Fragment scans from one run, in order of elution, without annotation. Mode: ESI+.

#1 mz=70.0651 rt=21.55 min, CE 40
mz 56.8534 abund 4; mz 62.7283 abund 3; mz 70.0651 abund 100

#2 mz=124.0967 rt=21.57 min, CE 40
mz 60.0723 abund 12; mz 83.0603 abund 100; mz 107.0604 abund 22

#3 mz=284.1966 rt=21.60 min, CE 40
mz 54.9683 abund 27; mz 57.0701 abund 47; mz 74.9310 abund 32; mz 88.0754 abund 33; mz 177.1389 abund 32;
mz 236.0735 abund 39; mz 239.1388 abund 100; mz 243.0741 abund 51; mz 247.8307 abund 34

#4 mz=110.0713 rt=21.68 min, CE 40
mz 55.9160 abund 15; mz 82.0653 abund 24; mz 110.0717 abund 100

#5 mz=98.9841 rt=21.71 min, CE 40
mz 56.0496 abund 3; mz 58.0653 abund 3; mz 71.0489 abund 3; mz 80.9738 abund 3; mz 81.0696 abund 3;
mz 98.9840 abund 100

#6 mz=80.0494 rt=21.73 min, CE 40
mz 58.0436 abund 1; mz 80.0493 abund 100

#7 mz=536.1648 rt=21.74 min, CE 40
mz 73.0466 abund 30; mz 91.0573 abund 26; mz 149.0451 abund 21; mz 167.0553 abund 30; mz 225.0433 abund 9;
mz 266.9973 abund 10; mz 281.0509 abund 11; mz 283.0304 abund 14; mz 299.0610 abund 100; mz 299.0962 abund 7;
mz 344.9767 abund 19; mz 359.0267 abund 8; mz 415.0388 abund 12; mz 503.1099 abund 10

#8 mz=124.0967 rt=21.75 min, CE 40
mz 60.0766 abund 11; mz 83.0602 abund 100; mz 107.0603 abund 19

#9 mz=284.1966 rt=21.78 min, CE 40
mz 100.0482 abund 34; mz 193.1339 abund 40; mz 239.1388 abund 100

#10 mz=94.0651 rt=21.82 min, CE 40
mz 71.0907 abund 1; mz 72.6601 abund 1; mz 94.0650 abund 100

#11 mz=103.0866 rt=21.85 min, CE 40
mz 58.9199 abund 86; mz 79.9045 abund 100

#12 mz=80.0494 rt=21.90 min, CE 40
mz 80.0244 abund 1; mz 80.0494 abund 100

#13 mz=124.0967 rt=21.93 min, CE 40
mz 83.0603 abund 100; mz 107.0603 abund 24

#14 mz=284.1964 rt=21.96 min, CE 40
mz 57.9585 abund 46; mz 74.0599 abund 43; mz 89.8595 abund 51; mz 96.9529 abund 43; mz 102.0911 abund 60;
mz 192.1779 abund 53; mz 239.1401 abund 100; mz 239.7669 abund 44

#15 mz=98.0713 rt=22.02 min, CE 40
mz 81.0445 abund 39; mz 98.0714 abund 100

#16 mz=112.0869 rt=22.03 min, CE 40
mz 57.0449 abund 53; mz 70.0651 abund 29; mz 70.0731 abund 20; mz 95.0603 abund 100; mz 112.0864 abund 43

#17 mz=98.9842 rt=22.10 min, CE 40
mz 55.0180 abund 4; mz 71.0492 abund 4; mz 73.0883 abund 2; mz 82.0284 abund 4; mz 98.9841 abund 100

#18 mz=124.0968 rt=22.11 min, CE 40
mz 60.0759 abund 11; mz 83.0603 abund 100; mz 107.0604 abund 28

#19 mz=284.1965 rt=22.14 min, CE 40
mz 88.0756 abund 82; mz 115.0908 abund 39; mz 152.0963 abund 39; mz 230.9410 abund 74; mz 239.1393 abund 100

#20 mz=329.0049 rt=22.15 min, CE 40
mz 57.0629 abund 2; mz 57.0700 abund 3; mz 64.0503 abund 2; mz 98.9840 abund 100; mz 174.9917 abund 13;
mz 176.9890 abund 4; mz 261.2682 abund 2

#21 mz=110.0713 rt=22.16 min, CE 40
mz 82.0653 abund 18; mz 110.0719 abund 100

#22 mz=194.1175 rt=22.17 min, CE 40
mz 59.0492 abund 4; mz 70.0651 abund 4; mz 71.0728 abund 15; mz 72.0807 abund 100; mz 84.0807 abund 3;
mz 91.0541 abund 3; mz 123.0108 abund 44; mz 135.0440 abund 2; mz 147.0803 abund 24; mz 148.1118 abund 3;
mz 166.0857 abund 4; mz 166.1420 abund 4; mz 176.9713 abund 4; mz 194.1173 abund 6

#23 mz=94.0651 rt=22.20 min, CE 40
mz 55.5434 abund 1; mz 94.0651 abund 100

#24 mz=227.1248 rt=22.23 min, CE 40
mz 100.1121 abund 6; mz 114.0661 abund 100; mz 194.0755 abund 4; mz 218.0601 abund 7

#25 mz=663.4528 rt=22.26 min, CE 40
mz 57.0701 abund 29; mz 61.9433 abund 8; mz 62.0525 abund 8; mz 231.9112 abund 8; mz 251.0468 abund 12;
mz 255.8452 abund 8; mz 327.0773 abund 100; mz 383.1409 abund 71; mz 439.2016 abund 69; mz 495.2654 abund 71;
mz 551.3298 abund 75; mz 561.6853 abund 7; mz 607.3926 abund 89; mz 663.4555 abund 47

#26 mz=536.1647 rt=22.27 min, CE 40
mz 73.0466 abund 43; mz 91.0573 abund 23; mz 98.0018 abund 5; mz 115.9701 abund 5; mz 149.0446 abund 24;
mz 167.0554 abund 35; mz 225.0420 abund 9; mz 266.9986 abund 16; mz 281.0509 abund 12; mz 283.0290 abund 13;
mz 299.0616 abund 100; mz 344.9752 abund 17; mz 415.0358 abund 17; mz 503.1083 abund 9

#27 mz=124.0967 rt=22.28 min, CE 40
mz 60.0729 abund 9; mz 83.0602 abund 100; mz 107.0601 abund 22

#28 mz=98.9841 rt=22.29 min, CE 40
mz 55.0180 abund 3; mz 57.0449 abund 3; mz 58.0652 abund 3; mz 64.0901 abund 2; mz 67.0327 abund 2;
mz 71.0490 abund 4; mz 98.9841 abund 100

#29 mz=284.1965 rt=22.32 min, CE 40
mz 74.9884 abund 37; mz 87.8784 abund 35; mz 183.0599 abund 36; mz 230.9402 abund 83; mz 239.1394 abund 100;
mz 268.0154 abund 38

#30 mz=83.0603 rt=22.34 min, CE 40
mz 55.0543 abund 28; mz 83.0602 abund 100

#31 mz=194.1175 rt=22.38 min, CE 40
mz 59.0492 abund 5; mz 70.0651 abund 4; mz 71.0729 abund 16; mz 72.0807 abund 100; mz 84.0806 abund 4;
mz 91.0540 abund 4; mz 123.0109 abund 47; mz 129.0695 abund 3; mz 147.0803 abund 26; mz 148.1119 abund 3;
mz 166.0855 abund 3; mz 166.1413 abund 3; mz 176.9705 abund 2; mz 194.1172 abund 9

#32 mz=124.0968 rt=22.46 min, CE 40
mz 83.0604 abund 100; mz 107.0606 abund 21

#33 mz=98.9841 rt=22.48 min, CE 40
mz 55.0181 abund 3; mz 58.9640 abund 2; mz 71.0488 abund 3; mz 72.0807 abund 3; mz 82.0287 abund 5;
mz 98.9841 abund 100

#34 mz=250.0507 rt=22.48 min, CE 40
mz 160.9666 abund 45; mz 161.0961 abund 19; mz 162.0997 abund 40; mz 229.0022 abund 13; mz 250.0512 abund 100

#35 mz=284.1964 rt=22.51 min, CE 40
mz 57.0700 abund 100; mz 102.0913 abund 73; mz 136.1102 abund 67; mz 278.9453 abund 64

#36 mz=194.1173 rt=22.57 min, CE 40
mz 56.0496 abund 3; mz 59.0492 abund 5; mz 70.0650 abund 4; mz 71.0729 abund 17; mz 72.0807 abund 100;
mz 84.0807 abund 3; mz 91.0541 abund 5; mz 123.0109 abund 50; mz 135.0442 abund 3; mz 147.0802 abund 30;
mz 166.0857 abund 3; mz 166.1416 abund 4; mz 176.9712 abund 3; mz 194.1170 abund 9

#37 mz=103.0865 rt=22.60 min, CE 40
mz 88.5600 abund 89; mz 88.7457 abund 88; mz 92.3560 abund 100

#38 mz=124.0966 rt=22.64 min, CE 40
mz 60.0775 abund 11; mz 83.0602 abund 100; mz 107.0602 abund 18

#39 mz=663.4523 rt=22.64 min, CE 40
mz 57.0702 abund 29; mz 251.0474 abund 19; mz 303.7317 abund 8; mz 304.2865 abund 11; mz 327.0773 abund 82;
mz 383.1404 abund 65; mz 439.2033 abund 100; mz 495.2656 abund 76; mz 551.3275 abund 79; mz 607.3893 abund 92;
mz 616.0150 abund 8; mz 663.4518 abund 41

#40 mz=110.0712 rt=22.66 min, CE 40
mz 77.9011 abund 14; mz 82.0647 abund 14; mz 110.0716 abund 100

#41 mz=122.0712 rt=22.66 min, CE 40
mz 56.0495 abund 43; mz 57.0335 abund 34; mz 75.0757 abund 30; mz 80.0493 abund 47; mz 93.0572 abund 42;
mz 94.0648 abund 32; mz 104.0708 abund 100; mz 107.0730 abund 45

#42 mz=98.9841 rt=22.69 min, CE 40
mz 70.9781 abund 2; mz 71.0491 abund 5; mz 82.0285 abund 5; mz 98.9842 abund 100

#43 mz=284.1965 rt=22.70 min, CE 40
mz 129.9257 abund 78; mz 130.9851 abund 81; mz 138.8228 abund 82; mz 248.7971 abund 100

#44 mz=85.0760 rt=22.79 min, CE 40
mz 68.0243 abund 32; mz 85.0759 abund 100

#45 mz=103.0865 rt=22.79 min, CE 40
mz 56.7123 abund 100; mz 69.8935 abund 94

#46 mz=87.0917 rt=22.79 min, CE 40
mz 70.0651 abund 100; mz 87.0914 abund 29

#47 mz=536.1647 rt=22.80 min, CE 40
mz 73.0468 abund 21; mz 91.0575 abund 27; mz 149.0445 abund 19; mz 167.0554 abund 30; mz 225.0417 abund 7;
mz 239.0960 abund 9; mz 266.9982 abund 8; mz 281.0507 abund 16; mz 283.0291 abund 17; mz 299.0611 abund 100;
mz 344.9760 abund 17; mz 415.0371 abund 16; mz 490.3819 abund 5; mz 503.1067 abund 13

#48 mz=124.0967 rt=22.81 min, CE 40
mz 60.0775 abund 10; mz 83.0602 abund 100; mz 107.0603 abund 21

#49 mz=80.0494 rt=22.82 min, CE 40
mz 72.9716 abund 1; mz 80.0494 abund 100

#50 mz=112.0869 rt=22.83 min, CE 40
mz 57.0450 abund 22; mz 70.0651 abund 22; mz 70.0731 abund 9; mz 95.0603 abund 51; mz 112.0868 abund 100

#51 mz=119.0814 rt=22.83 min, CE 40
mz 68.6982 abund 5; mz 80.3643 abund 4; mz 91.0541 abund 100

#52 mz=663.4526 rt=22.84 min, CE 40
mz 57.0700 abund 39; mz 232.2000 abund 16; mz 233.0367 abund 10; mz 251.0475 abund 11; mz 258.8982 abund 9;
mz 325.0226 abund 10; mz 327.0771 abund 100; mz 383.1396 abund 76; mz 439.2029 abund 91; mz 495.2638 abund 68;
mz 551.3278 abund 78; mz 561.7268 abund 9; mz 607.3900 abund 99; mz 663.4520 abund 45

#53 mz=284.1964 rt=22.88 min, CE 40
mz 57.0700 abund 100; mz 144.1277 abund 66; mz 158.8871 abund 63; mz 201.1613 abund 59; mz 239.1399 abund 80

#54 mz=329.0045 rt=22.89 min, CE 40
mz 81.8599 abund 2; mz 98.9840 abund 100; mz 107.5701 abund 2; mz 174.9922 abund 8; mz 176.9894 abund 5;
mz 180.5784 abund 2; mz 182.4659 abund 3; mz 191.5270 abund 3; mz 234.6033 abund 2

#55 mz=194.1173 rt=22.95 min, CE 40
mz 56.0496 abund 2; mz 59.0493 abund 4; mz 70.0650 abund 3; mz 71.0729 abund 16; mz 72.0807 abund 100;
mz 84.0807 abund 3; mz 91.0542 abund 4; mz 123.0109 abund 44; mz 135.0436 abund 2; mz 147.0804 abund 29;
mz 166.0865 abund 3; mz 166.1415 abund 2; mz 176.9714 abund 2; mz 194.1172 abund 7

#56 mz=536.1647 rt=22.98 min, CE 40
mz 73.0467 abund 31; mz 91.0572 abund 23; mz 149.0443 abund 22; mz 167.0551 abund 35; mz 232.9565 abund 9;
mz 239.0943 abund 11; mz 266.9985 abund 11; mz 281.0506 abund 14; mz 283.0296 abund 17; mz 299.0610 abund 100;
mz 344.9763 abund 18; mz 359.0305 abund 9; mz 415.0352 abund 22; mz 503.1049 abund 14

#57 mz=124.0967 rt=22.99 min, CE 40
mz 60.0739 abund 9; mz 83.0602 abund 100; mz 107.0603 abund 29

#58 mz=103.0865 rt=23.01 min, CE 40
mz 55.9627 abund 56; mz 59.0604 abund 100

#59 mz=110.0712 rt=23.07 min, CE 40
mz 68.0575 abund 18; mz 69.0443 abund 13; mz 82.0650 abund 25; mz 98.9420 abund 12; mz 110.0715 abund 100

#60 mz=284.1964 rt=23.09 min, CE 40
mz 57.0699 abund 100; mz 88.0757 abund 89; mz 156.9132 abund 75; mz 239.1388 abund 67; mz 278.9462 abund 90

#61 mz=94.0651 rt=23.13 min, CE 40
mz 81.8933 abund 1; mz 94.0650 abund 100

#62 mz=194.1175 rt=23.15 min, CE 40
mz 56.0497 abund 2; mz 59.0492 abund 4; mz 70.0651 abund 4; mz 71.0729 abund 18; mz 72.0807 abund 100;
mz 84.0807 abund 3; mz 91.0541 abund 4; mz 123.0109 abund 48; mz 147.0804 abund 27; mz 148.1127 abund 2;
mz 166.0863 abund 2; mz 166.1423 abund 3; mz 176.9714 abund 2; mz 194.1171 abund 9

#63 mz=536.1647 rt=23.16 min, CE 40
mz 73.0467 abund 29; mz 91.0572 abund 22; mz 149.0445 abund 28; mz 167.0550 abund 45; mz 225.0440 abund 10;
mz 232.9569 abund 9; mz 266.9984 abund 16; mz 281.0504 abund 13; mz 283.0294 abund 19; mz 299.0615 abund 100;
mz 344.9756 abund 22; mz 359.0268 abund 8; mz 415.0356 abund 18; mz 503.1049 abund 8

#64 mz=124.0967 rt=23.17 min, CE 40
mz 60.0749 abund 9; mz 83.0603 abund 100; mz 107.0605 abund 21

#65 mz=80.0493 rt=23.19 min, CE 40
mz 80.0247 abund 1; mz 80.0493 abund 100

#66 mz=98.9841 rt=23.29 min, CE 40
mz 51.0152 abund 3; mz 58.0651 abund 4; mz 71.0489 abund 4; mz 98.9841 abund 100

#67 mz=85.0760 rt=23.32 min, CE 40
mz 55.0000 abund 16; mz 60.9708 abund 20; mz 67.0544 abund 19; mz 68.0245 abund 30; mz 85.0758 abund 100

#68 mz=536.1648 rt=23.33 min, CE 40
mz 73.0466 abund 35; mz 91.0573 abund 22; mz 149.0447 abund 27; mz 167.0547 abund 48; mz 225.0409 abund 11;
mz 266.9981 abund 15; mz 281.0514 abund 19; mz 283.0297 abund 18; mz 299.0612 abund 100; mz 311.0057 abund 7;
mz 344.9763 abund 28; mz 359.0287 abund 10; mz 415.0366 abund 19; mz 503.1067 abund 21

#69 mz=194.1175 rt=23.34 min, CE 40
mz 56.0496 abund 3; mz 59.0493 abund 4; mz 70.0651 abund 3; mz 71.0729 abund 18; mz 72.0807 abund 100;
mz 84.0809 abund 2; mz 91.0542 abund 3; mz 123.0109 abund 45; mz 141.0207 abund 2; mz 147.0804 abund 28;
mz 166.0864 abund 2; mz 166.1420 abund 2; mz 176.9720 abund 2; mz 194.1171 abund 7

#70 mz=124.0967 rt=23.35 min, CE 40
mz 60.0784 abund 11; mz 83.0602 abund 100; mz 107.0601 abund 21

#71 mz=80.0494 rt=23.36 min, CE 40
mz 53.0387 abund 1; mz 80.0494 abund 100

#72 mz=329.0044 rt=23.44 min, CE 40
mz 98.9841 abund 100; mz 116.9942 abund 2; mz 151.9557 abund 2; mz 174.9921 abund 10; mz 176.9895 abund 4;
mz 232.8450 abund 4; mz 252.9989 abund 2; mz 270.7404 abund 2; mz 316.7850 abund 2

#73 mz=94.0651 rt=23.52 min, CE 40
mz 55.4325 abund 1; mz 62.5628 abund 1; mz 65.7887 abund 1; mz 66.8356 abund 1; mz 82.2156 abund 1;
mz 88.0900 abund 1; mz 94.0650 abund 100

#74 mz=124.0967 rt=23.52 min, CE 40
mz 60.0734 abund 11; mz 83.0602 abund 100; mz 107.0603 abund 17

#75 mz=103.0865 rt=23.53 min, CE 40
mz 50.0212 abund 30; mz 56.9131 abund 46; mz 59.0604 abund 100; mz 99.9450 abund 33

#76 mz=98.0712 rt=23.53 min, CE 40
mz 70.0650 abund 25; mz 81.0447 abund 39; mz 98.0713 abund 100

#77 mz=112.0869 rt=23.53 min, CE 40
mz 57.0448 abund 64; mz 70.0651 abund 26; mz 70.0731 abund 16; mz 95.0605 abund 100; mz 112.0868 abund 35

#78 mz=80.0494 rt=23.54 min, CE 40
mz 53.0385 abund 1; mz 80.0494 abund 100

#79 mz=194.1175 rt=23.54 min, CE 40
mz 56.0496 abund 3; mz 59.0492 abund 5; mz 70.0651 abund 3; mz 71.0729 abund 16; mz 72.0807 abund 100;
mz 84.0808 abund 3; mz 91.0539 abund 3; mz 123.0109 abund 44; mz 135.0439 abund 2; mz 141.0209 abund 2;
mz 147.0804 abund 25; mz 166.0862 abund 2; mz 176.9708 abund 2; mz 194.1174 abund 3

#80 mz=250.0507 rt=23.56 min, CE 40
mz 103.9342 abund 13; mz 118.0775 abund 10; mz 160.9666 abund 34; mz 161.0968 abund 11; mz 162.0986 abund 23;
mz 250.0503 abund 100

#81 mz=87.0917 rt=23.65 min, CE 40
mz 70.0652 abund 100; mz 87.0916 abund 64

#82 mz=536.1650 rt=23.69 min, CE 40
mz 73.0467 abund 39; mz 91.0573 abund 26; mz 149.0453 abund 19; mz 167.0553 abund 43; mz 225.0428 abund 9;
mz 239.0951 abund 9; mz 266.9999 abund 9; mz 281.0520 abund 17; mz 283.0309 abund 16; mz 299.0611 abund 100;
mz 299.0962 abund 8; mz 344.9766 abund 19; mz 415.0352 abund 17; mz 503.1048 abund 12

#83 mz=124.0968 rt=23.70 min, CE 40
mz 60.0789 abund 8; mz 83.0603 abund 100; mz 107.0601 abund 22

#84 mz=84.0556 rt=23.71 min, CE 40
mz 56.0497 abund 100; mz 58.0403 abund 26

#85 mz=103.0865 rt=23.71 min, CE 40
mz 90.4818 abund 100

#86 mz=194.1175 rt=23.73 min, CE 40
mz 56.0496 abund 3; mz 59.0493 abund 5; mz 70.0651 abund 4; mz 71.0729 abund 15; mz 72.0807 abund 100;
mz 84.0807 abund 2; mz 91.0542 abund 3; mz 123.0109 abund 44; mz 141.0217 abund 2; mz 147.0803 abund 24;
mz 166.0858 abund 2; mz 166.1417 abund 2; mz 176.9711 abund 2; mz 194.1173 abund 6

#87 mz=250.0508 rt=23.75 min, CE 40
mz 160.9670 abund 38; mz 162.0991 abund 14; mz 209.0926 abund 10; mz 232.0757 abund 14; mz 250.0508 abund 100

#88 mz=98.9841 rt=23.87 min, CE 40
mz 63.0877 abund 3; mz 71.0491 abund 4; mz 79.0540 abund 4; mz 81.0696 abund 3; mz 82.0288 abund 3;
mz 98.9841 abund 100

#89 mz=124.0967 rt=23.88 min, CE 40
mz 60.0788 abund 9; mz 83.0602 abund 100; mz 107.0604 abund 24

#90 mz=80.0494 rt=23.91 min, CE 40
mz 53.0386 abund 1; mz 80.0493 abund 100

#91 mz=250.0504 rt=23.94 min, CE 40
mz 160.9670 abund 41; mz 161.0965 abund 13; mz 162.0993 abund 21; mz 232.0750 abund 16; mz 250.0507 abund 100

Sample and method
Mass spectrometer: Thermo Q Exactive HF-X Orbitrap
Method: data-dependent MS/MS, positive mode
Run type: pooled QC
This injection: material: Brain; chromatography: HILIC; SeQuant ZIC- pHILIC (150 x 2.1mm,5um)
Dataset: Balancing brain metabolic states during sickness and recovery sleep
